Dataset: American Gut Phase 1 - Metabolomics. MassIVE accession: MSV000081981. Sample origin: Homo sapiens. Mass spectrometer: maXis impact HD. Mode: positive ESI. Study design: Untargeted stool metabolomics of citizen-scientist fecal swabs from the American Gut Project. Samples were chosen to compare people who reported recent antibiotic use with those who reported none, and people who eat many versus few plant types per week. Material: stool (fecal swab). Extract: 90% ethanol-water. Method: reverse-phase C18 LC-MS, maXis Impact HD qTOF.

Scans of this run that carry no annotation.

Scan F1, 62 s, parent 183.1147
97.9691 215
113.9622 243
115.9786 135
118.9422 64
123.0447 49
123.1147 72
129.9563 61
131.9747 82
137.0763 84
141.9596 207
142.9660 51
155.9713 49
159.9674 999
160.9753 118
177.9810 97
181.0936 69
183.1129 434

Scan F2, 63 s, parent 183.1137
97.9676 141
107.0487 75
113.9649 411
115.9815 78
131.9724 129
141.9573 198
142.9583 87
155.0753 96
159.9685 483
168.0462 93
176.9794 99
177.9821 51
183.1133 999

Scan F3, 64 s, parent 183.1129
84.0810 44
88.9331 68
97.9699 176
98.9697 44
113.9643 94
115.9772 117
116.9802 57
131.9734 66
139.9645 43
141.9594 261
143.9791 57
148.9729 57
159.9676 430
162.0318 80
162.0977 68
165.1054 48
177.9782 208
183.1146 999

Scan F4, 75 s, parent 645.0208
197.1300 253
234.0096 362
315.9231 198
338.8073 428
415.0912 351
439.9033 296
530.0801 241
562.0140 241
564.1468 176
583.8486 209
605.8052 263
608.9625 187
612.1481 198
637.9727 231
645.0134 999

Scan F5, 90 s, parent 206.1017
117.0608 47
118.0669 173
119.0690 33
125.9828 27
127.0426 28
130.0661 31
132.0798 25
143.0697 53
144.0779 55
145.0806 33
146.0602 431
148.9022 28
159.0901 48
170.0592 60
182.0448 39
184.9529 27
188.0704 999
189.0770 97

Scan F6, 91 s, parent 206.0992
84.9551 24
86.9533 24
87.0420 24
107.0520 27
118.0652 234
132.0782 59
133.0835 36
142.0653 44
143.0748 28
144.0758 25
146.0602 342
159.0878 52
160.0724 29
160.1038 31
170.0649 39
187.9891 31
188.0706 999
189.0741 88

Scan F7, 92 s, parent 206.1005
112.1061 23
117.9725 22
118.0630 67
123.9872 23
132.0788 83
143.0702 36
144.0827 240
146.0600 344
155.0598 24
159.0890 61
160.0809 38
170.0595 33
188.0706 999
189.0717 134
195.9713 21

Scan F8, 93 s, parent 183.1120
85.0263 64
97.9708 490
113.9364 87
113.9629 341
115.9799 98
117.9809 59
131.9747 146
136.9589 105
137.0632 92
138.9953 77
141.9582 421
154.9044 54
155.9817 98
159.9695 999
160.0341 64
167.0460 64
168.0936 100
177.9754 170

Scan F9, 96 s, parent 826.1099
185.9414 51
188.0713 376
189.0750 53
201.0742 51
205.0984 160
249.0662 154
291.9436 53
393.9548 84
455.9808 64
560.9683 64
621.7888 58
621.9155 72
622.0315 999
623.0264 164
644.4825 70
726.4679 82
734.6511 60
771.5744 58

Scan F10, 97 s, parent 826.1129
119.0714 89
188.0701 179
205.0967 393
215.0310 65
274.9302 77
288.9229 77
351.9648 113
373.9562 87
413.9703 99
414.8568 87
497.9693 63
546.1127 60
622.0323 999
622.2346 72
623.0497 145
635.9092 65
752.8918 60
805.9531 77

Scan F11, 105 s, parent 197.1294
82.0691 118
119.0287 44
136.0742 49
136.0942 66
137.1307 89
147.0459 79
151.0851 59
162.9438 62
169.1352 347
174.0563 71
179.1082 47
192.9784 62
197.1281 999

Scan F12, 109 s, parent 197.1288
89.0628 103
100.0750 83
113.0591 60
121.0257 86
125.0720 90
125.9863 56
131.9507 96
136.9331 63
137.0931 66
138.0910 86
141.1011 53
151.0863 83
169.0932 110
169.1334 169
172.9765 86
179.0377 173
197.1303 999

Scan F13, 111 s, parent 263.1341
86.0963 51
111.0802 62
112.9908 62
132.1030 84
133.0985 27
142.0853 35
155.0830 35
157.0693 35
198.1176 52
201.0653 84
219.0463 42
227.0804 40
244.1504 49
246.0809 30
253.0601 51
259.0524 47
261.1287 999
263.1319 470

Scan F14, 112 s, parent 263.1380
84.9600 40
120.0778 69
155.0609 83
183.0564 25
183.1101 30
193.0721 48
199.1298 33
201.0226 25
202.1325 28
205.0082 23
218.2782 27
237.9661 28
245.0885 48
246.0900 42
248.9681 23
251.9819 32
261.1315 999
263.1376 319

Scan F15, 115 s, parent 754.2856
126.0535 112
138.0541 633
139.0580 133
144.0618 140
168.0632 105
179.0277 84
186.0777 478
187.0740 84
276.1087 999
385.9930 99
415.9156 99
459.4493 112
479.1865 453
480.1940 130
590.1793 127
597.0825 105
641.0114 90
673.2422 87

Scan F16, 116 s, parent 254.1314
89.0593 405
103.0376 112
119.0720 52
121.0887 85
131.0732 35
133.0849 370
135.1128 25
137.1328 35
147.0661 30
151.0986 40
155.0357 30
177.1143 33
199.8349 29
207.1264 90
208.1294 26
221.1352 41
235.1157 67
239.1492 999

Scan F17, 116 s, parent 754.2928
126.0563 79
129.0524 102
138.0540 298
168.0678 112
186.0742 181
204.0824 110
222.0403 74
276.1055 846
277.0873 87
294.1152 92
341.0522 74
431.3722 76
479.1864 999
490.1194 84
628.9420 97
643.2468 79
667.5746 97
681.0453 89

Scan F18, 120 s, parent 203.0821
92.0024 68
107.0532 110
109.0368 40
121.0300 36
123.0631 55
127.0506 197
132.0170 34
140.1484 34
157.1300 89
159.1255 47
160.0500 64
172.0856 42
175.1166 38
179.9823 59
185.1123 51
186.1514 34
189.9581 68
203.0810 999

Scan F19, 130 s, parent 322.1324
84.0441 141
121.0416 123
135.0930 128
137.0612 123
163.0864 447
165.0903 132
173.0664 155
175.0311 150
175.1299 119
181.0985 989
193.0501 146
233.0399 123
263.1505 150
263.2380 141
299.9627 128
304.1895 146
320.1412 999
322.1325 379

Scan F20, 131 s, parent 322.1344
135.0946 54
158.0661 51
163.0870 88
180.1174 51
181.0944 343
187.1487 96
217.0980 54
219.9072 58
249.0353 52
249.1847 69
251.0822 99
262.0790 54
262.1251 67
263.1359 103
273.9642 78
281.1134 54
320.1379 999
322.1352 233

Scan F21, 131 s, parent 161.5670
84.9573 70
101.0430 74
104.0296 86
113.0258 83
116.0140 67
119.0004 104
126.0433 628
129.0576 101
130.9983 98
135.0479 150
139.0518 720
139.8414 61
143.0712 107
145.0219 242
147.0469 107
148.0573 999

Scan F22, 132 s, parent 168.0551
84.9281 42
84.9618 233
134.0303 68
139.0539 233
143.9945 96
145.0214 44
147.0403 54
148.0588 415
151.0906 47
168.0553 999

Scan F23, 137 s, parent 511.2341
158.1210 140
187.0442 116
199.0865 98
208.0670 86
247.0868 89
323.0128 122
349.1888 196
353.2601 131
354.1576 98
372.1516 104
380.0409 86
385.2172 110
393.2503 83
415.2106 98
437.0797 146
497.2619 119
509.1663 999
511.2364 529

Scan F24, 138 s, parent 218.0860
129.9877 79
141.0583 83
146.9604 94
156.0667 124
157.0760 999
158.0711 64
159.0104 102
171.0901 68
172.9472 68
174.0527 83
176.0371 211
190.0887 343
190.1989 102
192.0744 83
199.0883 434
199.1348 177
200.0894 121

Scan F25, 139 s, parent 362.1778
109.0605 76
130.0643 68
143.0720 68
152.0383 79
167.1062 172
182.1261 68
196.0859 71
201.0690 89
202.0683 81
214.1093 68
234.0878 68
242.9560 68
262.1361 71
290.9781 94
300.1017 94
307.0798 89
322.0587 86
362.1773 999

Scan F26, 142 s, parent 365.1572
120.0434 20
305.1564 78
363.1630 999
365.1593 509

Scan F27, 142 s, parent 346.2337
89.0594 380
90.0630 25
133.0860 386
134.0891 45
177.1125 193
178.1153 28
221.1386 44
239.1480 30
283.1743 37
327.2016 999
328.2042 268
329.2077 48
344.2277 58

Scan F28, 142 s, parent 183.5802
89.9369 107
113.9634 221
117.9746 120
122.0589 172
126.0452 153
135.0501 192
138.0302 111
139.0519 508
139.1459 117
140.0513 127
141.9658 130
148.0572 446
159.9683 257
161.0650 999
163.0253 163
164.0899 120
179.0114 130
181.0380 208

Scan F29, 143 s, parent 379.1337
119.0837 71
144.0408 71
180.0622 69
181.0991 91
187.0858 69
247.0793 105
256.1201 74
259.0857 107
305.1457 103
319.1383 80
343.9323 71
349.2233 74
350.2485 71
354.1347 85
360.0719 71
377.1412 691
377.2001 134
379.1352 999

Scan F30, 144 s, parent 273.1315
107.0489 89
120.0769 76
140.0149 60
149.1374 86
167.0735 68
175.0773 65
181.0491 57
182.1121 65
185.0793 70
193.1213 60
195.0892 123
200.0469 65
227.0784 63
229.0694 73
234.9515 70
248.0928 81
271.1704 76
273.1292 999

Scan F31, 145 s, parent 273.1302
108.0491 77
115.0408 67
121.0373 62
136.0786 67
152.0287 83
155.1177 95
166.0890 157
189.1053 85
191.0018 59
193.0567 70
196.0268 62
199.1077 67
229.0526 54
229.1001 108
244.0459 59
256.0880 59
267.1236 67
273.1297 999

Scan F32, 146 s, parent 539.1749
109.0990 78
246.1018 123
262.8301 78
273.1433 103
309.0131 89
329.0823 81
351.2469 78
381.1452 100
404.8317 84
419.2354 234
438.9747 92
439.2298 87
459.2186 84
462.1539 95
489.2353 100
490.0463 81
506.8802 95
539.1773 999

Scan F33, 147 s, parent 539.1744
117.0718 123
139.0368 114
175.1458 88
195.0632 94
284.7153 130
293.0898 94
304.1010 110
325.1315 146
326.0200 126
331.1385 91
334.2117 94
359.1655 114
381.0436 101
419.2299 156
431.1313 110
437.2123 97
536.2402 107
539.1723 999

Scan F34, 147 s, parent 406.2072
129.1025 71
152.0577 56
174.0760 54
183.0769 56
201.0836 73
213.1450 52
223.0156 56
258.0706 71
259.0931 60
261.1458 54
266.1087 54
271.0909 65
289.0561 54
335.0575 60
358.0389 56
364.1342 67
377.2108 60
406.2071 999

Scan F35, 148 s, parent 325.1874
126.0930 59
132.0767 547
138.1257 63
163.0904 101
166.1248 111
181.0965 424
182.0951 492
183.0952 97
192.9979 63
194.1195 765
204.0316 73
211.1036 61
216.0988 71
251.1520 59
259.1486 77
280.1570 69
307.1806 67
325.1866 999

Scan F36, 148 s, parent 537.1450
164.8977 56
205.0171 159
205.2238 54
223.0272 623
224.0307 71
241.0399 999
242.0438 139
243.0478 54
254.1111 54
259.0509 220
351.6732 59
354.0628 59
371.0800 993
372.0823 179
389.0902 402
390.0923 156
393.0997 79
422.0393 60

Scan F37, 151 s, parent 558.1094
152.0385 20
156.0095 38
254.1047 25
266.0991 25
271.0285 66
288.0854 999
289.0882 126
290.0907 71
293.0164 299
294.0161 50
294.0679 22
295.0081 20
311.0255 25
476.3026 41

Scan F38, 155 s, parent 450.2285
133.0882 137
172.0797 124
174.9986 92
177.1137 134
181.0937 89
208.0564 108
232.9222 89
303.1594 92
306.0974 105
308.1219 111
324.1387 99
337.1311 102
344.0666 92
350.1780 115
395.9315 92
434.2037 134
448.3414 115
450.2306 999

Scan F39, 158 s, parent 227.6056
117.0672 64
119.0004 75
126.0433 90
127.0498 64
136.0768 90
139.0487 149
145.0159 145
161.0646 445
163.0282 408
181.0376 201
183.0796 551
187.8753 93
189.0468 95
198.9941 77
205.0926 999
207.0531 445
208.0703 156
226.1016 120

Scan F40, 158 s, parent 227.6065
117.0393 72
126.0455 106
138.0372 72
139.0525 68
143.0122 70
145.0189 226
148.0555 205
161.0639 515
163.0283 201
167.1155 68
181.9505 95
183.0794 382
204.9721 110
205.0921 999
207.0549 289
208.0589 74
225.0687 70
226.0977 80

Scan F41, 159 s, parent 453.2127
393.2110 111
394.2089 22
451.2138 999
453.2128 145

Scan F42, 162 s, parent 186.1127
75.0281 73
84.0807 42
97.9710 47
126.0902 327
140.1060 67
166.9898 73
167.1043 56
171.0675 71
186.1105 999

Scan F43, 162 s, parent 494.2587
116.0677 85
129.0860 79
157.1023 91
176.0710 96
181.0797 181
187.0441 93
207.0495 110
239.1040 91
264.9380 91
270.1302 99
294.8004 102
303.1154 82
321.0280 82
324.1877 85
389.1325 119
393.1965 93
449.2570 93
494.2586 999

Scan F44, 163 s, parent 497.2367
101.0688 14
120.0838 15
138.0784 12
140.9877 12
167.0106 16
180.0948 12
249.0577 17
263.1985 13
283.0102 12
295.2172 16
317.0917 12
338.0920 12
349.8005 12
350.2174 12
397.2162 14
494.2597 26
495.2383 19
497.2361 999

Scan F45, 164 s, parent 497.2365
133.0839 9
163.0944 10
167.0276 9
184.0028 9
189.1581 7
197.0800 7
212.1325 9
267.1055 8
268.0927 8
289.1140 7
291.0646 9
344.2038 8
360.8182 7
456.1715 10
458.0217 7
462.1857 9
495.2502 9
497.2353 999

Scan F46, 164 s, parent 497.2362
437.2355 144
438.2448 46
495.2417 974
497.2358 999

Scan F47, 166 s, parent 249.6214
111.0726 482
121.0251 500
124.0862 379
131.0040 585
132.0452 448
145.0237 569
163.0284 430
181.0422 999
195.1413 517
204.0805 413
205.0953 620
206.0873 620
207.0586 276
215.1156 465
220.1832 327
233.1439 706

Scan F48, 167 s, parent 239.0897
95.0872 62
104.9441 57
127.0530 49
133.0803 95
143.0489 57
164.0676 62
209.0085 76
214.9246 54
216.9191 87
217.9084 87
219.9343 87
220.0700 89
235.0889 49
239.0901 999

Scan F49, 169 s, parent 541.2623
139.0758 9
170.9820 9
179.0706 8
180.0991 15
207.0535 11
229.0659 9
290.0092 9
291.1027 8
347.1584 8
409.2358 8
457.1978 8
479.1673 9
486.5494 10
489.2622 8
522.9288 9
533.6819 8
539.2614 11
541.2642 999

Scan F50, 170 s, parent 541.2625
144.0790 10
170.0707 9
180.0866 10
187.0106 10
207.0379 9
237.0802 9
252.1233 9
278.0358 9
299.0556 10
332.1599 9
398.1557 9
437.2397 9
481.2582 27
490.1170 11
498.0087 9
539.2656 186
539.3339 9
541.2624 999

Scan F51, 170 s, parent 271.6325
133.0855 162
139.0534 136
145.0198 201
161.0639 270
163.0242 143
183.0796 339
189.0409 136
196.0864 138
205.0900 432
207.0535 653
218.0969 231
227.1068 152
227.1162 187
228.1103 159
233.0701 298
249.0858 166
249.1186 999
251.0772 478

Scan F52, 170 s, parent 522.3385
87.0429 22
89.0594 321
133.0860 433
134.0892 29
177.1124 200
221.1378 65
265.1640 36
309.1897 27
353.2198 21
459.2796 22
503.3069 999
504.3100 215
505.3118 58
520.3328 899
522.3380 48

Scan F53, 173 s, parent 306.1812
89.0628 54
116.0358 82
138.0899 98
156.0736 55
175.0867 57
181.0982 77
184.1122 73
187.7791 91
199.1202 66
215.1166 84
228.0764 55
232.0283 70
232.1136 95
245.0666 54
260.1236 105
269.0663 57
289.1581 59
306.1840 999

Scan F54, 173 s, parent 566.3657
89.0595 277
133.0856 286
134.0897 21
177.1129 161
221.1376 49
265.1639 27
503.3022 30
547.3329 697
548.3350 192
549.3375 46
564.3589 999
566.3668 77

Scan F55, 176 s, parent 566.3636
87.0437 20
89.0599 222
131.0698 26
133.0853 271
175.0958 34
177.1132 142
221.1386 22
283.1748 25
503.3059 20
547.3323 605
548.3367 184
549.3360 40
564.3591 999
566.3633 58

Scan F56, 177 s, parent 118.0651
91.0546 119
118.0658 999

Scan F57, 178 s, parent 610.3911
89.0596 179
133.0858 210
177.1117 92
221.1380 26
591.3591 432
592.3618 113
593.3664 29
608.3851 999
610.3912 69

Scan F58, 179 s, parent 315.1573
89.0609 70
133.0858 48
144.0756 43
161.0662 34
163.0299 27
174.0690 37
181.0388 26
188.1034 61
196.0853 24
207.0552 39
218.1001 44
233.0648 28
240.1095 46
251.0778 70
271.1385 24
277.0956 47
293.1436 102
315.1571 999

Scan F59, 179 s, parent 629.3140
85.8970 15
175.0750 16
192.0762 12
277.0929 12
315.1584 13
323.1560 15
357.1684 15
383.2839 16
386.2483 12
467.1353 15
526.1782 12
569.3015 25
583.1359 12
600.9485 13
608.7736 13
609.3440 13
627.3213 22
629.3141 999

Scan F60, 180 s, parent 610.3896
89.0597 248
131.0706 25
133.0856 308
134.0906 26
177.1112 127
221.1374 32
591.3583 521
592.3602 138
593.3596 25
608.3843 999
610.3937 92

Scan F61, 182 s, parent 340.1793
89.0604 19
90.0616 14
133.0847 27
144.0782 10
161.0761 16
162.1034 9
166.0909 14
177.1158 24
182.0843 11
189.1058 21
317.1520 10
324.9799 11
329.1845 13
329.6847 9
332.1889 9
337.6764 21
338.1707 25
340.1786 999

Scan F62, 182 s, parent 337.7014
89.0599 999
133.0872 659
134.0903 158
144.0771 659
166.0896 579
177.1115 439
188.1025 311
189.0452 171
196.0848 256
207.0549 301
210.1180 240
232.1308 258
240.1134 217
251.0812 335
277.0947 204
315.1574 518
315.6607 164
329.1865 368

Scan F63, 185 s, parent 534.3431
131.0680 76
133.0819 121
135.0953 73
161.1198 106
167.9409 71
172.1192 73
235.1446 86
250.0109 71
253.1510 76
305.1381 78
313.0444 83
336.1846 98
338.1292 108
485.1866 76
517.3264 282
519.1927 73
532.2664 81
534.3483 999

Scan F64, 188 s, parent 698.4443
89.0598 274
133.0860 207
177.1113 83
679.4081 241
680.4129 84
681.4224 23
696.4377 999
698.4456 82

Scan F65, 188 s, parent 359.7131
89.0589 999
126.0505 151
133.0846 911
144.0767 503
153.1407 154
166.0796 169
173.0827 147
177.1094 614
188.1030 507
210.1155 217
232.1344 261
277.0939 165
325.1907 165
331.1744 169
331.4056 187
337.1749 235
340.7129 312
351.2031 514

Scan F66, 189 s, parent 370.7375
80.0540 82
87.0426 162
89.0590 924
102.0665 125
124.0809 67
133.0859 999
134.0881 62
139.0695 63
155.0990 230
177.1115 779
199.1249 221
221.1391 212
243.1511 68
265.1673 135
353.2180 67
362.2229 136
369.1857 103
369.2167 86

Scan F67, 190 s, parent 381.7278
89.0594 999
90.0613 94
133.0855 932
134.0905 115
144.0774 274
155.0977 97
166.0910 465
175.0959 81
177.1109 354
188.1043 396
199.1273 120
210.1163 240
221.1378 136
232.1324 174
254.1413 79
362.7226 112
373.2148 312
373.7175 127

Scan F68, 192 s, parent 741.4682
87.0425 75
89.0598 647
103.0413 48
117.0950 57
133.0858 561
177.1120 238
219.1140 53
221.0698 59
221.1439 165
298.1793 57
309.1878 129
389.2265 49
445.3666 44
667.1973 54
723.4377 583
724.4355 160
725.4448 180
741.4648 999

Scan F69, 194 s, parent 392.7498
80.0550 94
87.0430 99
89.0594 697
102.0672 114
124.0830 77
133.0859 999
134.0908 59
144.0782 100
155.0998 264
164.1044 57
166.0900 94
175.0959 53
177.1129 578
199.1274 192
221.1389 277
243.1514 68
265.1642 49
384.2380 175

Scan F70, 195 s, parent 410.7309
89.0584 999
103.0392 856
119.0300 161
133.0857 360
151.0663 178
166.0941 357
168.0585 170
173.0809 401
177.1131 291
188.0984 152
195.0910 205
221.1396 380
232.1319 339
254.1480 208
261.1347 226
402.2245 407
408.1974 190
409.1417 217

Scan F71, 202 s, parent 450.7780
80.0545 122
87.0455 83
89.0591 997
102.0687 149
107.0690 54
124.0807 225
131.0723 56
133.0860 999
134.0898 66
146.0925 175
155.1004 291
177.1122 658
193.0517 60
199.1257 316
221.1374 232
239.1469 46
243.1481 74
265.1668 53

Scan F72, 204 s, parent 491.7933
89.0590 914
133.0855 999
144.0754 141
166.0917 260
177.1131 588
188.1037 180
210.1173 151
221.1374 141
232.1312 211
243.1497 115
254.1426 196
265.1628 181
298.1717 103
472.2907 248
480.8036 218
481.3038 97
483.2804 537
483.7815 314

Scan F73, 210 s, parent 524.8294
89.0594 999
102.0682 112
124.0832 85
133.0859 701
134.0912 118
144.0755 103
155.0984 77
166.0904 76
177.1124 607
188.1028 114
199.1275 155
210.1191 73
221.1399 436
232.1302 149
243.1532 88
265.1650 145
397.2399 79
523.2693 149

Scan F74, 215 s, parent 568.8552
87.0452 113
89.0594 892
103.0402 95
133.0860 999
144.0777 80
155.0970 90
166.0878 105
177.1125 625
188.1051 102
199.1261 200
208.1385 75
210.1185 95
221.1387 353
243.1518 132
265.1641 136
309.1867 85
567.2994 154
568.8529 191
